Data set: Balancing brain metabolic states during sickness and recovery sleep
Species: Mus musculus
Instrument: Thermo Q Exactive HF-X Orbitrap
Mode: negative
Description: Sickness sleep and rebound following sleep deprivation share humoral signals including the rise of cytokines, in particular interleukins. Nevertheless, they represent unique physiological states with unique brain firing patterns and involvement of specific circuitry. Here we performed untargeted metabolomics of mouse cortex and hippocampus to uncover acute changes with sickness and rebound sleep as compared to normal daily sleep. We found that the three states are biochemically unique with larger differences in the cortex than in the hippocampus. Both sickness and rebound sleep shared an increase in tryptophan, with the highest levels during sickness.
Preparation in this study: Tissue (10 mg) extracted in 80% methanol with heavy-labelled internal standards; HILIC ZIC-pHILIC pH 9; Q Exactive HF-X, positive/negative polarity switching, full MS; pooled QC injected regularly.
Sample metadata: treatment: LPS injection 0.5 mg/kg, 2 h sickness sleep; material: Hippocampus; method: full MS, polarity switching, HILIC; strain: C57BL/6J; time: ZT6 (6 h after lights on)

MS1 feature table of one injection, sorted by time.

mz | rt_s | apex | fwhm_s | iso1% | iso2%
128.035 | 9 | 4.9e6 | 8 | - | -
93.034 | 11 | 4.6e6 | 25 | - | -
87.045 | 11 | 3.9e6 | 19 | - | -
174.041 | 13 | 2.9e6 | 23 | - | -
107.036 | 13 | 7.0e5 | 9 | - | -
132.057 | 13 | 5.4e5 | 5 | - | -
121.029 | 19 | 4.7e6 | 27 | - | -
84.009 | 19 | 1.4e6 | 55 | - | -
93.035 | 20 | 4.2e6 | 7 | - | -
123.022 | 20 | 4.7e5 | 11 | - | -
91.030 | 26 | 6.5e5 | 5 | - | -
120.057 | 26 | 4.4e5 | 5 | - | -
145.052 | 26 | 3.7e5 | 3 | - | -
133.052 | 26 | 3.2e5 | 5 | - | -
73.029 | 27 | 2.9e6 | 47 | - | -
107.036 | 27 | 8.0e5 | 5 | - | -
132.057 | 27 | 5.8e5 | 5 | - | -
163.062 | 27 | 4.6e5 | 7 | - | -
121.052 | 27 | 3.4e5 | 5 | - | -
166.993 | 28 | 1.5e6 | 11 | - | -
123.021 | 28 | 4.7e5 | 8 | - | -
165.041 | 29 | 6.3e5 | 42 | - | -
93.034 | 31 | 4.6e6 | 26 | - | -
219.175 | 31 | 3.8e6 | 49 | - | -
171.139 | 31 | 2.0e6 | 52 | - | -
109.041 | 34 | 1.9e6 | 3 | - | -
83.025 | 34 | 1.8e6 | 5 | - | -
107.036 | 34 | 1.3e6 | 5 | - | -
91.030 | 34 | 1.2e6 | 3 | - | -
132.057 | 34 | 9.6e5 | 5 | - | -
82.041 | 34 | 7.2e5 | 5 | - | -
145.052 | 34 | 6.9e5 | 6 | - | -
163.062 | 34 | 6.8e5 | 5 | - | -
136.051 | 34 | 6.7e5 | 5 | - | -
120.057 | 34 | 6.3e5 | 5 | - | -
110.036 | 34 | 6.1e5 | 5 | - | -
133.052 | 34 | 6.0e5 | 5 | - | -
148.051 | 34 | 5.8e5 | 5 | - | -
121.052 | 34 | 5.8e5 | 5 | - | -
130.041 | 34 | 5.2e5 | 5 | - | -
105.046 | 34 | 4.8e5 | 5 | - | -
150.067 | 34 | 4.5e5 | 5 | - | -
111.056 | 34 | 4.5e5 | 5 | - | -
134.036 | 34 | 4.1e5 | 5 | - | -
81.046 | 34 | 3.8e5 | 5 | - | -
138.067 | 34 | 3.6e5 | 5 | - | -
159.068 | 34 | 3.6e5 | 6 | - | -
122.036 | 34 | 3.6e5 | 5 | - | -
147.067 | 34 | 3.5e5 | 5 | - | -
76.988 | 34 | 3.4e5 | 13 | - | -
157.052 | 34 | 3.3e5 | 8 | - | -
118.041 | 34 | 3.3e5 | 5 | - | -
76.970 | 36 | 4.5e5 | 47 | - | -
87.045 | 37 | 4.0e6 | 16 | - | -
174.041 | 37 | 3.2e6 | 8 | - | -
89.024 | 38 | 1.8e6 | 23 | - | -
121.029 | 39 | 4.3e6 | 7 | - | -
126.031 | 39 | 6.5e5 | 9 | - | -
109.041 | 41 | 1.5e6 | 15 | - | -
105.046 | 41 | 4.3e5 | 5 | - | -
130.041 | 41 | 4.0e5 | 6 | - | -
101.061 | 42 | 4.7e6 | 23 | - | -
174.041 | 42 | 3.0e6 | 16 | - | -
128.035 | 44 | 4.3e6 | 11 | - | -
93.034 | 44 | 4.2e6 | 6 | - | -
106.041 | 44 | 3.7e6 | 5 | - | -
101.061 | 45 | 4.7e6 | 8 | - | -
87.045 | 45 | 3.9e6 | 8 | - | -
93.001 | 46 | 9.3e5 | 19 | - | -
121.029 | 47 | 4.7e6 | 11 | - | -
143.108 | 47 | 3.8e6 | 16 | - | -
101.061 | 49 | 4.6e6 | 8 | - | -
87.045 | 50 | 3.8e6 | 8 | - | -
123.021 | 50 | 4.7e5 | 21 | - | -
107.036 | 53 | 1.1e6 | 5 | - | -
91.030 | 53 | 8.0e5 | 5 | - | -
132.057 | 53 | 8.0e5 | 5 | - | -
120.057 | 53 | 5.5e5 | 5 | - | -
163.062 | 53 | 5.5e5 | 8 | - | -
133.052 | 53 | 4.6e5 | 5 | - | -
105.046 | 53 | 4.2e5 | 5 | - | -
107.044 | 53 | 4.1e5 | 6 | - | -
130.041 | 53 | 3.9e5 | 8 | - | -
85.029 | 54 | 1.2e6 | 46 | - | -
182.964 | 55 | 7.1e5 | 47 | - | -
93.034 | 57 | 4.6e6 | 17 | - | -
129.092 | 63 | 2.8e6 | 17 | - | -
123.021 | 65 | 5.2e5 | 35 | - | -
89.024 | 66 | 1.6e6 | 22 | - | -
128.035 | 67 | 4.6e6 | 19 | - | -
219.175 | 67 | 3.7e6 | 14 | - | -
138.019 | 67 | 3.7e6 | 39 | - | -
87.045 | 69 | 3.8e6 | 24 | - | -
93.034 | 70 | 4.7e6 | 11 | - | -
143.108 | 70 | 3.8e6 | 22 | - | -
73.029 | 70 | 2.8e6 | 42 | - | -
255.233 | 71 | 3.6e6 | 30 | - | -
107.036 | 71 | 1.6e6 | 5 | - | -
109.041 | 71 | 1.6e6 | 7 | - | -
132.057 | 71 | 1.1e6 | 5 | - | -
91.030 | 71 | 1.0e6 | 5 | - | -
145.052 | 71 | 7.0e5 | 7 | - | -
120.057 | 71 | 6.5e5 | 5 | - | -
121.052 | 71 | 6.3e5 | 5 | - | -
163.062 | 71 | 6.1e5 | 5 | - | -
136.051 | 71 | 5.6e5 | 5 | - | -
148.051 | 71 | 5.5e5 | 7 | - | -
130.041 | 71 | 5.2e5 | 7 | - | -
105.046 | 71 | 4.8e5 | 7 | - | -
133.052 | 71 | 4.6e5 | 6 | - | -
107.044 | 71 | 4.5e5 | 6 | 10 | -
150.067 | 71 | 4.4e5 | 5 | - | -
134.036 | 71 | 3.7e5 | 12 | - | -
147.067 | 71 | 3.5e5 | 7 | - | -
118.041 | 71 | 3.4e5 | 5 | - | -
297.153 | 72 | 3.9e6 | 3 | - | -
473.282 | 74 | 2.0e6 | 15 | 35 | 5
421.226 | 74 | 8.8e5 | 8 | - | -
865.503 | 74 | 4.8e5 | 8 | 50 | -
101.061 | 75 | 4.8e6 | 26 | - | -
121.029 | 75 | 4.6e6 | 27 | - | -
534.984 | 75 | 4.0e6 | 13 | 13 | -
506.989 | 75 | 2.8e6 | 12 | 13 | -
293.179 | 75 | 2.4e6 | 8 | 16 | 5
442.993 | 75 | 2.2e6 | 13 | 12 | -
309.174 | 75 | 4.2e5 | 9 | - | -
353.200 | 75 | 4.2e5 | 9 | - | -
358.242 | 75 | 3.3e5 | 11 | - | -
834.530 | 76 | 3.8e6 | 8 | 52 | 12
513.275 | 76 | 2.0e6 | 9 | 29 | -
277.184 | 76 | 1.6e6 | 8 | 15 | -
369.301 | 76 | 8.9e5 | 11 | 31 | -
416.761 | 76 | 7.9e5 | 9 | 33 | -
329.248 | 76 | 7.7e5 | 11 | 24 | -
412.983 | 76 | 5.9e5 | 16 | - | -
410.237 | 76 | 5.4e5 | 8 | - | -
883.535 | 76 | 5.3e5 | 8 | 46 | -
810.530 | 76 | 3.9e5 | 8 | 40 | -
303.217 | 76 | 3.8e5 | 7 | - | -
388.253 | 76 | 3.5e5 | 10 | - | -
857.518 | 76 | 3.4e5 | 8 | 58 | -
467.314 | 77 | 1.8e6 | 10 | 30 | -
331.264 | 77 | 1.3e6 | 11 | 27 | -
509.288 | 77 | 1.3e6 | 10 | - | -
291.200 | 77 | 1.1e6 | 15 | 19 | -
555.273 | 77 | 8.8e5 | 11 | 28 | -
885.551 | 77 | 7.8e5 | 7 | 48 | -
362.237 | 77 | 5.4e5 | 11 | - | -
307.264 | 77 | 5.2e5 | 12 | - | -
549.320 | 77 | 4.9e5 | 9 | - | -
317.212 | 77 | 4.8e5 | 16 | - | -
788.546 | 77 | 4.4e5 | 7 | 71 | -
786.530 | 77 | 4.3e5 | 9 | 54 | -
259.243 | 77 | 4.0e5 | 8 | - | -
309.153 | 77 | 3.9e5 | 9 | - | -
323.168 | 77 | 3.8e5 | 8 | - | -
75.809 | 78 | 2.2e6 | 10 | - | -
75.810 | 78 | 1.9e6 | 9 | - | -
309.280 | 78 | 6.1e5 | 11 | 28 | -
319.227 | 78 | 5.2e5 | 9 | - | -
76.060 | 78 | 5.0e5 | 9 | - | -
76.061 | 78 | 3.8e5 | 9 | - | -
70.314 | 78 | 3.3e5 | 12 | - | -
93.034 | 79 | 4.6e6 | 7 | - | -
227.202 | 79 | 4.2e6 | 11 | 16 | -
279.233 | 79 | 3.4e6 | 10 | 20 | -
253.217 | 79 | 2.6e6 | 11 | 20 | -
305.248 | 79 | 2.0e6 | 9 | 23 | -
269.212 | 79 | 9.5e5 | 10 | - | -
267.233 | 79 | 5.5e5 | 10 | - | -
447.134 | 79 | 5.2e5 | 13 | - | -
70.313 | 79 | 4.3e5 | 10 | - | -
335.222 | 79 | 3.4e5 | 7 | - | -
270.207 | 80 | 3.8e6 | 10 | 17 | -
277.181 | 80 | 2.9e6 | 10 | 18 | -
303.275 | 80 | 1.2e6 | 9 | 27 | -
241.217 | 80 | 9.6e5 | 19 | 18 | -
271.228 | 80 | 8.4e5 | 11 | - | -
301.217 | 80 | 6.9e5 | 12 | - | -
269.139 | 80 | 5.3e5 | 13 | - | -
546.320 | 80 | 4.8e5 | 11 | - | -
213.186 | 80 | 4.8e5 | 15 | - | -
249.078 | 80 | 4.6e5 | 8 | - | -
309.170 | 80 | 4.5e5 | 11 | - | -
249.150 | 80 | 4.3e5 | 27 | - | -
510.292 | 80 | 3.7e5 | 13 | - | -
199.170 | 81 | 4.4e6 | 10 | 15 | -
248.080 | 81 | 3.3e6 | 10 | 26 | -
746.514 | 81 | 1.4e6 | 7 | 48 | -
293.175 | 81 | 1.3e6 | 9 | 22 | -
762.509 | 81 | 1.3e6 | 6 | 58 | -
790.540 | 81 | 1.2e6 | 9 | 55 | -
766.540 | 81 | 1.1e6 | 9 | 52 | -
772.529 | 81 | 8.3e5 | 7 | 54 | -
303.188 | 81 | 8.0e5 | 11 | - | -
774.545 | 81 | 7.7e5 | 7 | 51 | -
241.072 | 81 | 7.6e5 | 8 | 23 | -
748.530 | 81 | 7.4e5 | 7 | 54 | -
764.525 | 81 | 6.8e5 | 9 | 50 | -
265.139 | 81 | 6.2e5 | 8 | - | -
